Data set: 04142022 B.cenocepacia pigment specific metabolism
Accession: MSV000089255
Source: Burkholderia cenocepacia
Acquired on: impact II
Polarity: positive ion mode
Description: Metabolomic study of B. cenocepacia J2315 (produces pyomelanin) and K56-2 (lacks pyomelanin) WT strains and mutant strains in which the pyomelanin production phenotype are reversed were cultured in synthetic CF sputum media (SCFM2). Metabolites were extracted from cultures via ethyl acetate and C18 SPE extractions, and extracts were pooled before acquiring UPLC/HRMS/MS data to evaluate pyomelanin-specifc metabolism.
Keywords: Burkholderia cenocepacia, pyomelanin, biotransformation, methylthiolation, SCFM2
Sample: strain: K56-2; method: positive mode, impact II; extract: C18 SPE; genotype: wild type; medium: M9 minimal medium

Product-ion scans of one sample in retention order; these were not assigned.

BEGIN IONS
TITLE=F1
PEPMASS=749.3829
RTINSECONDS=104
86.0602 49
105.1022 45
247.1768 81
263.1718 98
291.1458 47
334.2085 83
350.2069 102
465.2317 53
481.2269 110
649.3063 48
735.3924 63
737.4036 999
738.4073 349
739.4083 90
END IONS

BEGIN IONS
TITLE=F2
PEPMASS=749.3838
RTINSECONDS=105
105.1030 42
131.0815 43
247.1751 58
263.1713 68
291.1432 43
334.2087 100
350.2035 109
465.2301 58
481.2274 86
735.3905 73
737.4039 999
738.4082 356
739.4105 122
END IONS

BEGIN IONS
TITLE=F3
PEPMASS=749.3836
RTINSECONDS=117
247.1759 63
263.1720 57
334.2072 90
350.2054 62
481.2268 82
737.4021 999
738.4080 387
739.4083 109
END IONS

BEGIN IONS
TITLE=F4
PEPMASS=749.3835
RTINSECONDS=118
86.0598 58
105.1023 42
247.1771 82
263.1720 57
291.1447 49
334.2072 77
350.2029 72
481.2252 65
737.4033 999
738.4066 369
739.4118 106
END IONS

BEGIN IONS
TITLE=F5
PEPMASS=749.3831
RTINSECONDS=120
105.1023 74
247.1761 72
263.1722 51
334.2079 70
350.2050 97
465.2294 65
481.2270 60
737.4021 999
738.4052 382
739.4085 121
END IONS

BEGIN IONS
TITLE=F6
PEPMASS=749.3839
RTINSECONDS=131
247.1762 43
263.1696 46
334.2086 60
350.2039 65
737.4025 999
738.4071 309
739.4107 98
END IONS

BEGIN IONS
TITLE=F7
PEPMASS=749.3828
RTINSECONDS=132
247.1771 59
263.1709 51
291.1443 44
334.2097 67
350.2041 83
465.2307 56
481.2270 58
737.4031 999
738.4061 405
739.4080 99
END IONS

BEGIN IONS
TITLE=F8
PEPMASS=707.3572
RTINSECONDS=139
72.0807 107
89.1075 45
131.0815 86
159.0765 235
167.1174 250
184.1445 905
185.1471 83
191.0660 42
271.1763 69
272.0865 52
707.3558 999
END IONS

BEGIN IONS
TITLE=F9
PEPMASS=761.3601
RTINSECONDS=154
86.0607 25
247.1763 85
287.1312 40
399.2204 43
441.1937 53
489.1910 48
515.3145 35
737.4047 44
753.3969 149
754.4026 82
755.4029 50
761.3618 999
END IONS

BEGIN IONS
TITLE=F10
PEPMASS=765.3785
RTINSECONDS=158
105.1021 42
263.1710 45
287.1302 64
350.2030 68
737.4058 55
753.3982 999
754.4018 347
755.4092 74
761.3642 84
762.3662 209
763.3651 114
END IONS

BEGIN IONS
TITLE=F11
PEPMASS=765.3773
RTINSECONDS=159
105.1020 40
263.1705 61
287.1322 75
350.2014 52
481.2243 41
753.3983 999
754.4014 331
755.4017 82
761.3599 70
762.3635 185
763.3676 115
END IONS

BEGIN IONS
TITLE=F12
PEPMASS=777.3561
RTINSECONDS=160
287.1293 359
356.1516 63
374.1621 169
375.1642 35
777.3557 999
END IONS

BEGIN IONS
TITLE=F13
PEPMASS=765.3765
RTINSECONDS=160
105.1016 43
263.1711 76
287.1295 108
350.2056 59
374.1613 41
737.4011 53
753.3984 999
754.4019 344
755.4029 96
761.3608 82
762.3649 178
763.3655 105
END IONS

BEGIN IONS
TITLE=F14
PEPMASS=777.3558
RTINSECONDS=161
287.1296 363
288.1302 39
356.1519 63
374.1615 172
655.2545 43
777.3549 999
END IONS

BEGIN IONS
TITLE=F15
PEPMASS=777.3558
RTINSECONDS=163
287.1294 348
288.1307 34
356.1497 62
374.1606 156
441.1926 42
655.2499 39
777.3565 999
END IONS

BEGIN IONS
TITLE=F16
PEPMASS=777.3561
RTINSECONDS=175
287.1293 347
288.1337 42
356.1509 39
374.1625 128
375.1629 30
655.2505 33
777.3563 999
END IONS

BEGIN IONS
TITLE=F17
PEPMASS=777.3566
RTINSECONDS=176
263.1699 38
287.1291 378
288.1319 52
356.1512 42
374.1613 174
399.2172 26
655.2490 45
741.3313 29
777.3552 999
END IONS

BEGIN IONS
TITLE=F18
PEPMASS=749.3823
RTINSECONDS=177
105.1023 193
247.1750 85
263.1703 211
273.1812 69
350.2038 357
404.2028 65
465.2308 66
481.2251 322
491.2325 65
649.3036 127
735.3862 187
737.4025 999
738.4059 370
739.4073 157
END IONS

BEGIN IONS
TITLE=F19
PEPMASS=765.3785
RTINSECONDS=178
263.1714 45
287.1293 70
350.2040 44
374.1602 50
481.2237 49
737.4042 41
753.3977 999
754.4005 359
755.4041 102
761.3615 99
762.3668 215
763.3658 109
END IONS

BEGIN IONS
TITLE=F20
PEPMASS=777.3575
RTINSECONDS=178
263.1709 31
287.1288 337
288.1325 60
356.1515 40
374.1624 163
441.1909 37
655.2502 36
777.3548 999
END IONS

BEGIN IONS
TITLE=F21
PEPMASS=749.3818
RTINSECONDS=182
105.1026 79
247.1771 76
263.1711 159
273.1810 55
334.2091 71
350.2035 204
465.2312 69
481.2264 201
491.2358 62
649.3042 70
735.3893 104
737.4025 999
738.4067 401
739.4097 105
END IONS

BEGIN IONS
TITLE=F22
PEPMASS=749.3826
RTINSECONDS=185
247.1762 65
263.1726 55
334.2087 64
350.2050 61
465.2320 59
481.2246 54
735.3870 42
737.4041 999
738.4073 362
739.4109 103
END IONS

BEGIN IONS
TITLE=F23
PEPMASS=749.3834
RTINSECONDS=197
247.1767 64
334.2090 79
465.2300 65
737.4037 999
738.4064 355
739.4093 84
END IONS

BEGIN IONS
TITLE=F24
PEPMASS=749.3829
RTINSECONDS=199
247.1768 68
334.2101 74
465.2311 62
737.4033 999
738.4066 366
739.4088 80
END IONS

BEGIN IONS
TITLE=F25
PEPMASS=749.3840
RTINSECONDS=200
247.1769 58
334.2087 75
465.2315 70
737.4033 999
738.4061 368
739.4100 77
END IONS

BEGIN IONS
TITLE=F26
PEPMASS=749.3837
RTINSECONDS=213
247.1764 69
334.2091 82
465.2306 60
737.4031 999
738.4060 363
739.4085 89
END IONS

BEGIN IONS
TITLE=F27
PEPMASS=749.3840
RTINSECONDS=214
247.1763 64
334.2084 79
465.2310 53
737.4022 999
738.4057 359
739.4083 84
END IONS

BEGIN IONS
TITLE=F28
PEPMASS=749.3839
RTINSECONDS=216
247.1771 57
334.2090 92
465.2311 65
737.4030 999
738.4058 351
739.4072 83
END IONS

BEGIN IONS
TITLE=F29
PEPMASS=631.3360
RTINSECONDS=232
70.0653 79
147.0769 117
227.1028 57
244.1293 999
245.1315 136
334.2081 46
525.2665 342
526.2689 87
631.3271 43
END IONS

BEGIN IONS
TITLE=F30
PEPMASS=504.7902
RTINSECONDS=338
70.0650 283
72.0807 49
86.0963 44
101.0710 48
133.0612 47
213.0865 79
226.1187 140
230.1135 999
231.1165 107
339.2038 56
468.2462 43
END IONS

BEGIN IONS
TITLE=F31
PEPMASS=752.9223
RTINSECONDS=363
70.0652 125
173.1273 64
215.1385 999
216.1414 111
226.1183 184
230.1131 63
316.1861 129
340.1614 282
425.2505 79
453.2448 194
638.3510 69
653.3589 585
654.3618 199
752.9198 471
END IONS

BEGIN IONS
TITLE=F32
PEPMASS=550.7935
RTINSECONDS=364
70.0650 378
136.0753 147
155.0811 104
183.1493 140
213.0871 76
217.1338 92
230.1129 999
231.1160 88
235.1435 111
245.1287 92
252.1341 65
263.1388 114
337.2225 122
550.7905 81
END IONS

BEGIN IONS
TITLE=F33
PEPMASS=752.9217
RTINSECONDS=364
70.0649 129
215.1383 999
216.1414 107
226.1183 163
230.1134 73
316.1860 133
340.1608 312
341.1652 68
425.2494 70
453.2453 185
638.3492 91
653.3591 610
654.3633 199
752.9202 510
END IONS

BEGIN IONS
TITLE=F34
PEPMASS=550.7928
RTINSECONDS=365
70.0652 369
136.0755 174
155.0817 113
183.1490 125
213.0875 77
217.1342 101
230.1131 999
231.1165 97
235.1435 102
245.1277 105
252.1338 78
263.1385 140
337.2232 125
550.7921 87
END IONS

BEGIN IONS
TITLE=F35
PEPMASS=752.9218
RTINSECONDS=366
70.0649 119
173.1283 53
215.1389 999
216.1421 110
226.1177 160
230.1136 56
316.1878 133
340.1619 294
425.2494 71
453.2461 166
638.3483 67
653.3606 562
654.3643 181
752.9216 481
END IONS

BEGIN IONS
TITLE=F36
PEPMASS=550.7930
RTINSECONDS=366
70.0651 364
136.0756 144
155.0812 118
183.1491 113
213.0868 77
217.1332 101
230.1136 999
231.1165 114
235.1436 110
245.1287 94
252.1343 73
263.1388 113
337.2235 127
550.7916 77
END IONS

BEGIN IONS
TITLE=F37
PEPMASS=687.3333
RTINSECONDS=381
70.0653 219
167.0816 70
212.1027 166
217.0819 192
229.1542 999
230.1579 127
288.1190 102
309.1467 51
440.2494 279
441.2534 72
534.2210 80
619.2720 50
678.8224 52
687.3303 528
END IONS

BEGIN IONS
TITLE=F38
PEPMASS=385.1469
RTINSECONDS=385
70.0650 147
213.0731 44
299.1081 53
385.1468 999
END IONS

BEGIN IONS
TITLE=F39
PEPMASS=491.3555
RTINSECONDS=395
73.0520 63
86.0598 92
88.0758 41
100.0753 70
128.1068 42
129.1143 349
199.1793 128
216.1826 999
217.1861 109
END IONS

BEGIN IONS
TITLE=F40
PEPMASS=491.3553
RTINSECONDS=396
73.0519 56
86.0597 82
88.0755 43
100.0756 78
129.1143 318
199.1798 139
214.1674 55
216.1826 999
217.1857 94
246.1813 43
END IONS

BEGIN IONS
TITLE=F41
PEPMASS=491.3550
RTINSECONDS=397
73.0523 55
86.0598 86
100.0758 86
129.1148 333
199.1802 129
214.1678 69
216.1830 999
217.1862 104
246.1812 46
END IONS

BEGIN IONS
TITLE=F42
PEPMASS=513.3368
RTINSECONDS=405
95.0339 86
108.0418 51
122.0574 123
151.0962 236
183.0861 110
195.1101 313
238.1648 155
268.1626 999
269.1661 111
END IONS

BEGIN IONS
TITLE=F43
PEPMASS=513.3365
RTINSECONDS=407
95.0340 80
108.0418 43
110.0575 40
122.0575 122
151.0966 233
183.0863 112
195.1103 305
238.1653 142
268.1628 999
269.1660 114
END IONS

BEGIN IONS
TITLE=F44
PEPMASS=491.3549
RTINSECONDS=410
73.0518 51
86.0599 85
100.0755 65
129.1146 327
199.1802 132
216.1828 999
217.1857 103
END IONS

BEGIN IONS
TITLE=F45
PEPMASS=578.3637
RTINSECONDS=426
114.0552 251
127.1118 79
131.0818 334
150.0760 190
159.0767 297
177.0869 361
276.1808 227
303.1915 999
304.1949 135
END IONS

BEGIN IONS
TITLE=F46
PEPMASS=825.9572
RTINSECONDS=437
197.1282 94
199.1075 116
227.1022 345
229.1172 96
230.1136 237
296.1962 175
331.1605 168
344.1807 999
345.1840 189
395.2642 98
583.3235 180
725.4178 582
726.4196 239
825.9565 882
END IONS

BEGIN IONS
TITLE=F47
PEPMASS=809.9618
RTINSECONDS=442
200.1394 46
263.1391 218
264.1423 40
360.1915 999
361.1945 228
809.9622 222
END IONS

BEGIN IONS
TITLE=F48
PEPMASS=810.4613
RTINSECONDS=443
70.0654 42
200.1386 41
263.1390 248
360.1917 999
361.1944 226
459.2626 43
810.4630 218
END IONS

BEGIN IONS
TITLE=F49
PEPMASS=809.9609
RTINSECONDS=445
70.0647 54
263.1379 225
360.1902 999
361.1938 221
809.9606 215
END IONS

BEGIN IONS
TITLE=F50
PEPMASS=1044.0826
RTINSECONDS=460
245.1129 999
246.1163 112
342.1818 51
355.1612 45
373.1729 61
583.3240 97
827.4288 142
828.4332 67
1044.0817 870
END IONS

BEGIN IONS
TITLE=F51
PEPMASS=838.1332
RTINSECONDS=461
70.0647 91
226.1172 54
245.1129 999
246.1164 119
340.1613 63
342.1801 61
453.2437 53
455.2640 40
583.3234 118
653.3609 117
827.4252 46
838.1315 565
END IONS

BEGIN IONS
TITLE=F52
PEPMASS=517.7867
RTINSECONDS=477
72.0801 44
73.0510 42
86.0602 303
157.1463 130
227.2117 64
244.2147 408
245.2174 55
264.1294 43
381.1841 999
381.6857 346
382.1859 95
443.1826 46
END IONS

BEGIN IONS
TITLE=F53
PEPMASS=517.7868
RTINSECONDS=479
86.0598 232
157.1457 133
227.2122 45
244.2140 365
245.2169 40
381.1837 999
381.6858 328
382.1860 89
443.1829 57
END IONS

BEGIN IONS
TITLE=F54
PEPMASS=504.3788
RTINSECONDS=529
262.1803 110
265.1884 999
266.1918 51
271.1860 56
383.2794 104
383.7817 46
END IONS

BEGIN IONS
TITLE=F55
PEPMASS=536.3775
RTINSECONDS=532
106.0259 286
110.0571 45
120.0421 43
134.0576 210
177.1122 137
209.1015 153
221.1251 347
264.1795 116
265.1877 664
266.1913 102
294.1777 999
295.1812 114
END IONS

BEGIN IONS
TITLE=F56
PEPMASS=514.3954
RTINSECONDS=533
83.0722 75
99.0913 649
100.0749 50
100.0964 48
117.1020 41
127.1111 56
183.1486 89
207.1850 58
225.1954 233
226.2036 293
242.1985 74
243.2061 999
244.2091 151
END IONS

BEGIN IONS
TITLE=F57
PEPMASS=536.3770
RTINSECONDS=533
106.0263 300
120.0410 42
134.0572 154
177.1122 144
209.1021 134
221.1257 297
264.1799 111
265.1882 645
266.1907 85
294.1778 999
295.1809 127
END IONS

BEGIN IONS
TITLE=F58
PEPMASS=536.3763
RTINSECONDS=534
106.0260 609
107.0320 51
110.0578 68
134.0568 77
177.1122 205
209.1017 197
221.1256 407
264.1806 141
265.1882 771
266.1910 109
294.1784 999
295.1819 134
END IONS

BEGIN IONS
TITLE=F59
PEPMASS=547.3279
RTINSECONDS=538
127.1118 147
149.9973 999
151.9956 228
159.9926 468
161.9929 130
206.0601 229
218.0609 220
224.0708 89
236.0710 191
287.1178 92
305.1294 414
307.1266 123
323.1397 323
547.3276 242
END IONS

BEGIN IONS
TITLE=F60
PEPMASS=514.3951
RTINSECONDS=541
83.0726 86
99.0912 586
100.0960 56
117.1017 42
127.1111 52
155.1296 55
183.1486 72
207.1847 59
225.1954 234
226.2027 292
242.1984 138
243.2058 999
244.2092 113
END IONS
